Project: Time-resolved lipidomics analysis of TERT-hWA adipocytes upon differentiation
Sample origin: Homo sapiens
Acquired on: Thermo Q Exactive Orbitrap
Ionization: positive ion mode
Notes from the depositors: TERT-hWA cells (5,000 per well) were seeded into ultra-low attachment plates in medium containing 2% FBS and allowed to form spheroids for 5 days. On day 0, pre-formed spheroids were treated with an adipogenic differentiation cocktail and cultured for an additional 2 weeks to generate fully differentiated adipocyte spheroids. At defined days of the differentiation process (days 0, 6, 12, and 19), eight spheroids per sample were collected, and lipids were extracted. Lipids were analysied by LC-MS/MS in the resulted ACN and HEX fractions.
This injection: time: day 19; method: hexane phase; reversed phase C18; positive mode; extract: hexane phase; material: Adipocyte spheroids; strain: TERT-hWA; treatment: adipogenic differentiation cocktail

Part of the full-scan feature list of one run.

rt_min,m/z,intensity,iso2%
27.04,311.2206,4.9e4,-
27.04,362.2270,4.8e4,-
27.04,567.5740,4.8e4,-
27.08,331.2028,2.8e5,-
27.08,315.2534,1.3e5,-
27.08,335.2214,1.1e5,-
27.08,527.8665,5.3e4,-
27.08,853.7264,4.4e4,-
27.13,420.3198,1.7e5,-
27.13,279.2320,1.3e5,-
27.13,363.1720,1.3e5,-
27.13,666.6880,6.3e4,-
27.13,315.1499,5.7e4,-
27.13,585.3764,5.4e4,-
27.13,876.8011,5.2e4,-
27.13,585.4776,4.3e4,-
27.17,414.3134,1.7e5,-
27.17,351.9124,1.6e5,-
27.17,772.2746,8.2e4,-
27.17,516.4270,6.6e4,-
27.17,297.1314,6.3e4,-
27.17,390.8562,5.5e4,-
27.17,355.2821,5.1e4,-
27.17,761.2216,5.0e4,-
27.17,377.2690,5.0e4,-
27.17,408.3323,4.4e4,-
27.17,825.6958,4.3e4,-
27.17,330.2641,4.1e4,-
27.21,475.4155,2.0e5,-
27.21,274.1647,6.7e4,-
27.21,311.1845,5.8e4,-
27.21,384.3472,5.3e4,-
27.21,304.3003,4.9e4,-
27.21,257.2114,4.7e4,-
27.21,529.4624,3.8e4,-
27.21,279.1434,3.7e4,-
27.26,262.9130,2.4e5,-
27.26,294.1551,1.4e5,-
27.26,356.2795,1.3e5,-
27.26,281.2476,1.2e5,-
27.26,357.1471,7.9e4,-
27.26,594.6026,7.4e4,-
27.26,568.3257,4.4e4,-
27.26,254.8240,4.3e4,-
27.30,273.1850,2.4e5,-
27.30,393.2895,1.6e5,-
27.30,251.2005,1.6e5,-
27.30,363.2526,1.5e5,-
27.30,322.8687,8.6e4,-
27.30,263.6847,7.8e4,-
27.30,257.0999,7.1e4,-
27.30,378.8307,6.0e4,-
27.30,751.5630,5.8e4,-
27.30,308.8620,5.4e4,-
27.30,432.2813,4.8e4,-
27.30,371.1015,4.7e4,-
27.35,447.3475,2.9e5,-
27.35,546.3435,1.5e5,-
27.35,319.2247,1.5e5,-
27.35,332.9994,7.9e4,-
27.35,317.3054,6.8e4,-
27.35,260.1496,5.9e4,-
27.35,821.7437,4.5e4,-
27.39,548.3761,9.4e4,-
27.39,504.3484,8.8e4,-
27.39,341.1576,6.9e4,-
27.39,381.3413,6.6e4,-
27.39,298.2460,6.0e4,-
27.39,338.3420,5.4e4,-
27.39,257.1751,5.3e4,-
27.43,279.1798,1.2e5,-
27.43,347.8905,1.1e5,-
27.43,406.7859,8.1e4,-
27.43,388.8594,8.1e4,-
27.43,460.3065,7.2e4,-
27.43,295.2121,6.6e4,-
27.43,378.2128,5.9e4,-
27.43,326.3420,5.8e4,-
27.43,538.1452,5.7e4,-
27.43,832.2418,5.6e4,-
27.43,330.1702,5.6e4,-
27.43,320.2435,5.4e4,-
27.43,379.2530,5.3e4,-
27.43,311.2204,5.2e4,-
27.43,288.2535,4.7e4,-
27.43,539.1641,4.3e4,-
27.43,287.1472,4.2e4,-
27.43,343.1314,4.1e4,-
27.48,385.2742,2.6e5,-
27.48,255.1594,2.0e5,-
27.48,445.6368,1.8e5,-
27.48,255.2321,1.6e5,-
27.48,263.0818,7.8e4,-
27.48,646.4603,7.3e4,-
27.48,303.2897,7.0e4,-
27.48,405.8494,6.7e4,-
27.48,263.9355,5.8e4,-
27.48,754.3384,5.6e4,-
27.48,701.2558,5.3e4,-
27.48,374.3269,5.0e4,-
27.48,341.0941,5.0e4,-
27.52,320.8716,1.3e5,-
27.52,336.5681,8.9e4,-
27.52,478.1789,8.6e4,-
27.52,291.8717,8.2e4,-
27.52,667.9514,6.9e4,-
27.52,284.2223,5.1e4,-
27.52,362.2273,4.9e4,-
27.52,444.8779,4.8e4,-
27.52,483.8656,4.4e4,-
27.57,293.2095,6.8e4,-
27.57,389.3464,6.0e4,-
27.61,277.1418,8.4e4,-
27.61,638.6570,6.5e4,-
27.65,289.9319,1.7e5,-
27.65,493.4090,1.3e5,-
27.65,445.9711,1.3e5,-
27.65,493.4451,5.8e4,-
27.65,488.3955,5.5e4,-
27.70,764.5751,2.3e5,-
27.70,318.1912,1.0e5,-
27.70,386.9191,8.1e4,-
27.70,321.2407,7.8e4,-
27.70,297.2792,5.9e4,-
27.70,553.1982,5.1e4,-
27.70,415.3169,5.1e4,-
27.70,305.1723,4.7e4,-
27.70,328.2487,4.5e4,-
27.70,320.2071,4.3e4,-
27.70,823.7596,4.2e4,-
27.74,297.2425,2.7e5,-
27.74,380.2800,1.1e5,-
27.74,366.2644,9.6e4,-
27.79,478.3900,2.4e5,-
27.79,283.8401,7.3e4,-
27.79,541.4512,6.7e4,-
27.79,278.1317,6.5e4,-
27.79,336.9026,5.1e4,-
27.79,295.1156,4.7e4,-
27.79,408.3327,4.1e4,-
27.83,365.9193,1.3e5,-
27.83,281.8430,8.0e4,-
27.83,548.8768,7.0e4,-
27.83,380.8274,6.3e4,-
27.83,377.2691,4.1e4,-
27.88,765.5784,1.4e5,-
27.88,293.8688,4.6e4,-
27.88,429.3198,4.5e4,-
27.88,672.5262,3.9e4,-
27.92,365.3460,5.7e4,-
27.92,274.1886,5.3e4,-
27.92,363.3110,4.8e4,-
27.92,369.1892,4.5e4,-
27.96,285.2427,8.4e4,-
27.96,299.2583,8.1e4,-
27.96,308.2073,5.6e4,-
27.96,402.3582,4.9e4,-
27.96,364.2336,4.9e4,-
27.96,761.2216,4.8e4,-
27.96,290.1603,4.8e4,-
28.01,411.1727,1.2e5,-
28.01,371.1629,7.4e4,-
28.01,362.7595,7.4e4,-
28.01,319.2846,6.3e4,-
28.01,300.2170,5.7e4,-
28.01,470.3334,4.5e4,-
28.01,279.1435,4.2e4,-
28.05,328.0818,2.0e5,-
28.05,332.8972,7.9e4,-
28.05,336.2021,5.9e4,-
28.05,332.3315,4.9e4,-
28.05,338.3421,4.2e4,-
28.10,251.1269,9.9e4,-
28.10,288.1808,6.7e4,-
28.10,334.7298,5.3e4,-
28.10,583.3788,4.6e4,-
28.14,332.2065,9.5e4,-
28.14,278.2694,6.2e4,-
28.14,330.2641,4.8e4,-
28.14,257.2115,4.4e4,-
28.18,556.4427,2.0e5,-
28.18,272.1495,1.2e5,-
28.18,264.9101,8.5e4,-
28.18,462.1472,6.8e4,-
28.18,283.1755,5.5e4,-
28.18,567.5743,4.9e4,-
28.18,384.3473,4.8e4,-
28.18,432.2813,4.4e4,-
28.23,492.4420,1.6e5,-
28.23,295.2269,1.1e5,-
28.23,270.2794,9.8e4,-
28.23,668.4530,5.5e4,-
28.27,415.8780,6.3e4,-
28.27,414.1837,5.4e4,-
28.27,290.9527,4.8e4,-
28.27,485.3597,4.6e4,-
28.32,470.2464,7.5e4,-
28.32,254.8240,4.6e4,-
28.32,555.1776,4.5e4,-
28.32,341.2675,4.4e4,-
28.32,368.4255,4.0e4,-
28.36,563.3707,7.7e4,-
28.36,464.2929,5.7e4,-
28.36,415.3167,4.5e4,-
28.40,450.3584,1.1e5,-
28.40,256.8210,6.3e4,-
28.40,500.2438,5.1e4,-
28.40,577.5395,5.0e4,-
28.40,601.4721,4.2e4,-
28.40,585.4775,4.0e4,-
28.45,285.9649,8.2e4,-
28.45,465.3777,5.5e4,-
28.45,751.5627,4.8e4,-
28.49,687.2023,1.0e5,-
28.49,613.1834,8.7e4,-
28.54,433.3319,1.3e5,-
28.54,267.2320,6.2e4,-
28.54,304.1758,5.3e4,-
28.54,309.1312,5.1e4,-
28.58,264.2537,1.7e5,-
28.58,400.2335,7.6e4,-
28.58,305.1723,5.1e4,-
28.58,291.1942,4.7e4,-
28.58,320.2072,4.5e4,-
28.63,306.3006,1.8e5,-
28.63,759.2234,1.3e5,-
28.63,701.2558,5.4e4,-
28.63,384.3473,4.9e4,-
28.63,377.2689,4.6e4,-
28.63,369.1889,4.6e4,-
28.63,252.0507,4.2e4,-
28.63,362.2162,3.9e4,-
28.67,251.0005,1.6e5,-
28.67,563.8220,5.8e4,-
28.67,437.3464,5.8e4,-
28.67,419.3522,5.8e4,-
28.67,310.2004,5.0e4,-
28.71,349.2369,6.0e4,-
28.71,353.2669,4.8e4,-
28.71,334.4792,4.5e4,-
28.76,540.4477,1.7e5,-
28.76,261.2428,1.0e5,-
28.76,357.9193,7.2e4,-
28.76,321.2057,5.9e4,-
28.76,311.2948,5.9e4,-
28.76,498.4008,5.5e4,-
28.76,361.8564,5.3e4,-
28.80,287.9618,8.5e4,-
28.80,363.2314,5.9e4,-
28.80,284.2223,5.0e4,-
28.80,590.5518,4.9e4,-
28.80,365.3461,4.7e4,-
28.80,341.0940,4.3e4,-
28.85,625.2378,1.3e5,-
28.85,427.8471,8.7e4,-
28.85,399.3473,5.4e4,-
28.89,330.9003,1.8e5,-
28.89,323.1470,5.1e4,-
28.89,295.2632,5.0e4,-
28.89,416.3741,4.8e4,-
28.89,267.2688,4.6e4,-
28.89,551.5147,4.3e4,-
28.89,389.1123,4.2e4,-
28.93,257.1907,1.2e5,-
28.93,553.1987,4.7e4,-
28.93,317.1362,4.4e4,-
28.93,464.2930,4.2e4,-
28.98,750.5594,9.5e4,-
28.98,283.1156,6.3e4,-
28.98,276.2174,6.2e4,-
28.98,419.8149,4.4e4,-
29.02,337.2354,9.5e4,-
29.02,391.2583,4.3e4,-
29.07,261.1313,6.5e4,-
29.07,432.2814,4.5e4,-
29.11,422.2904,6.0e4,-
29.16,402.8249,9.5e4,-
29.16,480.1585,6.6e4,-
29.16,356.3890,5.2e4,-
29.16,290.1602,5.1e4,-
29.16,257.2114,4.2e4,-
29.16,761.2217,4.1e4,-
29.20,352.2480,1.5e5,-
29.20,773.2758,4.9e4,-
29.20,317.1944,4.2e4,-
29.20,832.2416,3.8e4,-
29.24,314.1963,1.5e5,-
29.24,584.4740,1.3e5,-
29.24,334.1864,6.3e4,-
29.24,369.1891,4.3e4,-
29.24,456.2301,4.0e4,-
29.29,293.8688,4.6e4,-
29.33,359.8593,8.4e4,-
29.33,456.8474,7.4e4,-
29.33,585.4499,6.3e4,-
29.33,666.6877,4.9e4,-
29.33,667.9512,4.8e4,-
29.33,330.1701,4.5e4,-
29.33,379.2526,4.4e4,-
29.38,330.3006,6.7e4,-
29.38,352.2340,6.5e4,-
29.38,327.1786,5.1e4,-
29.38,419.3523,4.9e4,-
29.38,504.8499,4.7e4,-
29.38,310.2007,4.7e4,-
29.38,330.2641,4.1e4,-
29.42,330.0089,2.1e5,-
29.42,305.2529,1.3e5,-
29.42,262.1653,6.7e4,-
29.42,585.3764,5.3e4,-
29.42,332.3315,5.2e4,-
29.42,399.3475,4.6e4,-
29.42,378.8306,4.5e4,-
29.42,287.1474,4.3e4,-
29.46,316.2122,5.9e4,-
29.46,257.1750,4.9e4,-
29.46,751.5632,4.8e4,-
29.46,483.8658,4.8e4,-
29.46,281.2109,4.6e4,-
29.51,288.2254,9.2e4,-
29.51,524.8347,6.6e4,-
29.51,311.1844,6.1e4,-
29.51,414.1838,5.2e4,-
29.51,601.4720,4.9e4,-
29.55,267.1957,3.0e5,-
29.55,274.8817,1.3e5,-
29.55,338.2692,1.2e5,-
29.55,284.2223,5.0e4,-
29.55,458.8442,4.8e4,-
29.55,258.1705,4.7e4,-
29.55,326.3421,4.5e4,-
29.60,592.8216,5.4e4,-
29.60,538.1453,4.9e4,-
29.60,385.1841,4.3e4,-
29.60,606.7879,4.3e4,-
29.64,284.2668,8.3e4,-
29.64,272.2225,5.2e4,-
29.64,279.1942,4.5e4,-
29.69,268.1757,6.4e4,-
29.69,361.8564,5.1e4,-
29.69,432.2811,4.9e4,-
29.73,379.2530,4.8e4,-
29.73,702.5372,4.7e4,-
29.77,315.1499,5.7e4,-
29.77,267.2686,5.6e4,-
29.77,520.4375,4.9e4,-
29.77,317.1943,4.8e4,-
29.77,290.1603,4.6e4,-
29.82,493.8946,5.1e4,-
29.82,363.3111,5.0e4,-
29.82,553.1984,4.3e4,-
29.86,666.6880,4.3e4,-
29.91,260.1941,9.0e4,-
29.91,268.1992,6.3e4,-
29.91,304.3003,5.0e4,-
29.91,369.1890,4.5e4,-
29.95,265.1802,9.6e4,-
29.95,326.2689,7.3e4,-
29.95,311.2948,5.2e4,-
29.99,398.8880,1.7e5,-
29.99,265.1420,8.6e4,-
29.99,377.2691,5.3e4,-
29.99,293.8689,4.9e4,-
30.04,485.3597,4.8e4,-
30.04,300.2170,4.6e4,-
30.04,322.2957,3.9e4,-
30.08,468.8157,8.2e4,-
30.08,341.0940,4.7e4,-
30.12,285.1313,9.0e4,-
30.12,308.2072,5.1e4,-
30.12,761.2214,4.9e4,-
30.17,700.2555,1.1e5,-
30.17,306.9435,9.3e4,-
30.17,274.2016,6.3e4,-
30.17,374.3269,4.5e4,-
30.21,309.1678,5.9e4,-
30.21,295.1157,5.3e4,-
30.21,410.9403,4.9e4,-
30.21,312.2385,4.0e4,-
30.26,330.2195,2.6e5,-
30.26,439.3829,1.4e5,-
30.26,308.9406,9.1e4,-
30.26,362.7594,6.7e4,-
30.26,462.1472,6.1e4,-
30.26,274.1886,5.8e4,-
30.26,399.3476,4.9e4,-
30.26,406.7862,4.5e4,-
30.26,379.2532,4.1e4,-
30.26,363.2316,4.0e4,-
30.30,266.8500,4.6e4,-
30.30,317.1943,4.4e4,-
30.34,286.2017,5.9e4,-
30.34,773.2753,5.1e4,-
30.39,672.5264,4.2e4,-
30.39,415.3171,4.0e4,-
30.43,455.3140,7.4e4,-
30.43,470.3337,5.3e4,-
30.43,385.1824,5.0e4,-
30.43,284.2222,4.6e4,-
30.43,307.2253,4.4e4,-
